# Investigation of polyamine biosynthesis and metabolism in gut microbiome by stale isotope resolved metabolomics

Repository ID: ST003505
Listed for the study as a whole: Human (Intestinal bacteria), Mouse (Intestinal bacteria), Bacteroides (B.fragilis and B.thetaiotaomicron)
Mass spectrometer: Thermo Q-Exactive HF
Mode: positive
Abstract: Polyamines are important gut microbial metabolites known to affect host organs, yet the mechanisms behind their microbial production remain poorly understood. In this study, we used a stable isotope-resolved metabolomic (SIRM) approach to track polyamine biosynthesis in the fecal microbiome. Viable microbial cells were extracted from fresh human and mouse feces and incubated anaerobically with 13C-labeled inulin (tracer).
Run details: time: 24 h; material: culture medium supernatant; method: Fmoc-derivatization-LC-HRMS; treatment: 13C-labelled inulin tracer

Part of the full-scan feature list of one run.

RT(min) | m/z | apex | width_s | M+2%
0.57 | 116.9720 | 2.0e6 | 1 | -
0.57 | 143.9589 | 2.0e6 | 1 | -
0.57 | 112.9670 | 1.6e6 | 1 | -
0.57 | 98.9617 | 1.4e6 | 1 | -
0.57 | 121.1012 | 1.3e6 | 6 | -
0.57 | 184.9855 | 1.2e6 | 1 | -
0.57 | 114.9564 | 1.1e6 | 1 | -
0.57 | 138.9799 | 9.5e5 | 1 | -
0.57 | 161.9694 | 8.2e5 | 1 | -
0.57 | 154.9668 | 7.9e5 | 1 | -
0.57 | 133.9746 | 7.8e5 | 1 | -
0.57 | 145.9543 | 7.7e5 | 1 | -
0.57 | 118.9674 | 7.5e5 | 1 | -
0.57 | 182.9617 | 7.4e5 | 1 | -
0.57 | 139.9877 | 6.2e5 | 1 | -
0.57 | 125.9642 | 6.2e5 | 1 | -
0.57 | 119.9571 | 5.0e5 | 1 | -
0.57 | 223.9881 | 4.9e5 | 1 | -
0.57 | 130.0079 | 1.8e6 | 6 | -
0.57 | 130.9663 | 1.3e6 | 7 | -
0.57 | 106.9922 | 1.2e6 | 6 | -
0.57 | 224.0626 | 7.9e5 | 8 | -
0.57 | 200.9722 | 7.0e5 | 2 | -
0.58 | 131.1623 | 1.6e6 | 2 | -
0.58 | 136.0214 | 1.5e6 | 2 | -
0.58 | 97.1016 | 8.3e5 | 2 | -
0.58 | 148.9769 | 5.5e5 | 4 | -
0.58 | 176.0132 | 5.4e5 | 7 | -
0.58 | 81.0704 | 2.8e6 | 2 | -
0.58 | 135.1167 | 1.6e6 | 1 | -
0.58 | 298.0813 | 7.8e5 | 8 | -
0.59 | 116.0528 | 2.9e6 | 8 | 4
0.59 | 91.0394 | 2.2e6 | 5 | 6
0.59 | 391.2836 | 9.8e5 | 9 | -
0.59 | 120.0237 | 7.6e5 | 3 | -
0.59 | 123.0441 | 6.9e5 | 8 | -
0.59 | 225.0426 | 6.2e5 | 8 | -
0.59 | 271.2628 | 6.1e5 | 7 | -
0.59 | 117.0911 | 5.4e5 | 8 | -
0.60 | 279.1588 | 2.8e6 | 8 | 2
0.60 | 143.1429 | 1.1e6 | 3 | -
0.60 | 121.0649 | 7.5e5 | 2 | -
0.60 | 101.0964 | 1.9e6 | 5 | -
0.60 | 214.0893 | 1.2e6 | 8 | -
0.60 | 300.0603 | 1.0e6 | 8 | -
0.61 | 79.0548 | 3.1e6 | 6 | -
0.61 | 171.1490 | 2.8e6 | 8 | -
0.61 | 85.0653 | 1.4e6 | 8 | -
0.61 | 129.1274 | 1.4e6 | 2 | -
0.61 | 87.0809 | 1.0e6 | 5 | -
0.61 | 373.0970 | 4.9e5 | 8 | -
0.61 | 301.0580 | 7.1e5 | 8 | -
0.62 | 83.0861 | 9.3e5 | 8 | -
0.62 | 97.1015 | 8.5e5 | 5 | -
0.62 | 131.1623 | 2.0e6 | 3 | -
0.62 | 205.0857 | 1.3e6 | 8 | -
0.62 | 137.1323 | 9.9e5 | 8 | -
0.62 | 137.0596 | 6.1e5 | 7 | -
0.63 | 81.0704 | 3.1e6 | 6 | -
0.63 | 127.1118 | 1.2e6 | 8 | -
0.63 | 95.0859 | 8.9e5 | 8 | -
0.63 | 97.0652 | 8.5e5 | 8 | -
0.63 | 159.0650 | 7.5e5 | 8 | -
0.63 | 123.1169 | 6.8e5 | 8 | -
0.63 | 102.1280 | 6.4e5 | 11 | -
0.64 | 114.0915 | 2.5e6 | 7 | -
0.64 | 136.0214 | 2.0e6 | 5 | -
0.64 | 129.1274 | 1.2e6 | 4 | -
0.64 | 87.0445 | 1.0e6 | 8 | -
0.64 | 120.0237 | 8.7e5 | 4 | -
0.64 | 109.1014 | 8.1e5 | 8 | -
0.64 | 113.0963 | 7.5e5 | 8 | -
0.64 | 102.0916 | 7.2e5 | 8 | -
0.64 | 100.0841 | 6.8e5 | 8 | -
0.64 | 149.0960 | 5.7e5 | 7 | -
0.64 | 115.0755 | 5.6e5 | 5 | -
0.64 | 149.9773 | 5.6e5 | 8 | -
0.64 | 75.0267 | 5.4e5 | 7 | -
0.64 | 179.0853 | 5.3e5 | 9 | -
0.64 | 97.0288 | 5.2e5 | 7 | -
0.64 | 93.0703 | 4.9e5 | 8 | -
0.64 | 371.1007 | 2.7e6 | 9 | -
0.64 | 115.1119 | 1.8e6 | 8 | -
0.64 | 111.1170 | 8.0e5 | 8 | -
0.65 | 139.1116 | 2.0e6 | 8 | -
0.65 | 121.0648 | 1.2e6 | 3 | -
0.65 | 130.1226 | 6.2e5 | 5 | -
0.65 | 355.0693 | 5.7e5 | 8 | -
0.65 | 88.0762 | 5.5e5 | 8 | -
0.65 | 111.0806 | 5.2e5 | 8 | -
0.65 | 87.0809 | 8.3e5 | 3 | -
0.65 | 145.1222 | 6.9e5 | 8 | -
0.66 | 101.0964 | 1.6e6 | 3 | -
0.66 | 143.1065 | 5.8e5 | 9 | -
0.66 | 80.0500 | 1.6e6 | 8 | -
0.66 | 121.0648 | 1.2e6 | 2 | -
0.66 | 211.9839 | 7.7e5 | 3 | -
0.66 | 181.0645 | 6.4e5 | 7 | -
0.66 | 135.0803 | 5.4e5 | 7 | -
0.67 | 131.1623 | 2.4e6 | 4 | -
0.68 | 84.9602 | 2.9e6 | 4 | -
0.68 | 125.9863 | 3.0e6 | 3 | -
0.68 | 143.9967 | 8.5e5 | 4 | -
0.68 | 79.0184 | 5.4e5 | 3 | -
0.69 | 152.9469 | 7.9e5 | 3 | -
0.69 | 196.9612 | 5.3e5 | 3 | -
0.70 | 356.9088 | 2.2e6 | 4 | -
0.70 | 141.0884 | 1.7e6 | 3 | -
0.70 | 157.0834 | 6.9e5 | 15 | -
0.71 | 424.8962 | 2.6e6 | 4 | -
0.71 | 492.8838 | 1.8e6 | 4 | -
0.71 | 560.8710 | 1.5e6 | 4 | -
0.71 | 628.8582 | 1.3e6 | 4 | -
0.71 | 832.8200 | 9.4e5 | 3 | -
0.72 | 696.8454 | 1.2e6 | 4 | -
0.72 | 764.8324 | 1.1e6 | 4 | -
0.72 | 900.8072 | 7.0e5 | 4 | -
0.72 | 968.7950 | 5.0e5 | 4 | -
0.72 | 193.1198 | 5.9e5 | 12 | -
0.72 | 169.0833 | 5.7e5 | 12 | -
0.72 | 165.0883 | 5.1e5 | 11 | -
0.73 | 185.1146 | 1.1e6 | 14 | -
0.73 | 193.1309 | 2.2e6 | 12 | -
0.73 | 141.0884 | 2.0e6 | 8 | -
0.73 | 321.0432 | 1.7e6 | 12 | 17
0.73 | 113.0575 | 1.5e6 | 10 | -
0.73 | 167.1041 | 1.4e6 | 12 | -
0.73 | 139.0728 | 5.7e5 | 7 | -
0.74 | 215.1250 | 7.8e5 | 13 | -
0.75 | 413.2657 | 1.5e6 | 12 | -
0.75 | 341.2657 | 6.1e5 | 12 | -
0.75 | 327.2501 | 5.2e5 | 11 | -
0.75 | 91.9865 | 6.0e5 | 3 | -
0.76 | 395.0790 | 1.0e6 | 11 | -
0.76 | 237.1456 | 7.3e5 | 13 | -
0.76 | 839.3387 | 1.7e6 | 8 | -
0.76 | 175.1092 | 7.1e5 | 12 | -
0.76 | 239.1977 | 5.4e5 | 11 | -
0.76 | 284.2274 | 4.9e5 | 6 | -
0.77 | 226.9418 | 1.8e6 | 9 | -
0.78 | 669.3706 | 1.2e6 | 7 | -
0.79 | 136.0732 | 1.0e6 | 12 | -
0.79 | 908.8287 | 9.0e5 | 9 | -
0.79 | 91.9871 | 7.8e5 | 3 | -
0.79 | 161.0934 | 6.0e5 | 11 | -
0.79 | 929.4862 | 5.7e5 | 3 | -
0.79 | 771.3511 | 1.9e6 | 7 | -
0.79 | 241.0678 | 1.8e6 | 12 | -
0.79 | 975.3131 | 1.2e6 | 8 | -
0.79 | 378.8996 | 7.1e5 | 7 | -
0.79 | 635.3772 | 6.5e5 | 8 | -
0.80 | 805.3451 | 1.9e6 | 8 | -
0.80 | 737.3577 | 1.8e6 | 7 | -
0.80 | 873.3317 | 1.6e6 | 8 | -
0.80 | 941.3193 | 1.3e6 | 8 | -
0.80 | 85.6493 | 1.3e6 | 8 | -
0.80 | 93.2034 | 1.1e6 | 8 | -
0.80 | 600.8814 | 1.0e6 | 8 | -
0.80 | 446.8873 | 8.7e5 | 7 | -
0.80 | 240.9665 | 6.7e5 | 9 | -
0.80 | 907.3258 | 1.5e6 | 8 | -
0.80 | 78.0952 | 1.5e6 | 8 | -
0.80 | 100.7575 | 7.5e5 | 8 | -
0.81 | 242.9250 | 2.6e6 | 7 | -
0.81 | 703.3638 | 1.5e6 | 8 | -
0.81 | 104.1072 | 5.5e5 | 6 | -
0.83 | 283.2240 | 2.3e6 | 12 | -
0.83 | 302.1439 | 2.0e6 | 12 | -
0.83 | 273.1668 | 7.0e5 | 13 | -
0.83 | 158.9571 | 5.4e5 | 8 | -
0.83 | 150.1123 | 7.6e5 | 5 | -
0.84 | 269.2082 | 4.9e5 | 12 | -
0.84 | 140.0680 | 8.6e5 | 7 | -
0.84 | 997.4741 | 5.8e5 | 4 | -
0.84 | 226.8610 | 5.5e5 | 2 | -
0.85 | 297.2396 | 2.6e6 | 12 | -
0.85 | 172.0941 | 1.8e6 | 5 | -
0.85 | 236.0710 | 9.0e5 | 11 | -
0.85 | 118.0863 | 7.9e5 | 7 | -
0.86 | 216.1204 | 1.0e6 | 4 | -
0.86 | 137.1298 | 9.0e5 | 4 | -
0.87 | 167.0925 | 2.1e6 | 4 | -
0.87 | 192.1228 | 1.0e6 | 4 | -
0.87 | 132.1130 | 9.6e5 | 5 | -
0.87 | 194.1385 | 6.0e5 | 6 | -
0.87 | 156.1041 | 5.2e5 | 4 | -
0.87 | 233.0627 | 2.6e6 | 6 | -
0.87 | 189.0731 | 1.7e6 | 5 | -
0.87 | 539.9272 | 7.8e5 | 3 | -
0.87 | 137.0650 | 7.7e5 | 4 | -
0.87 | 132.0750 | 6.9e5 | 4 | -
0.88 | 214.1046 | 1.7e6 | 4 | -
0.88 | 216.9223 | 9.1e5 | 8 | -
0.88 | 607.9141 | 7.6e5 | 3 | -
0.88 | 675.9012 | 7.3e5 | 3 | -
0.88 | 447.9033 | 6.3e5 | 5 | -
0.88 | 811.8764 | 5.8e5 | 3 | -
0.88 | 101.0615 | 5.1e5 | 4 | -
0.88 | 879.8641 | 5.0e5 | 3 | -
0.88 | 267.9776 | 2.7e6 | 3 | -
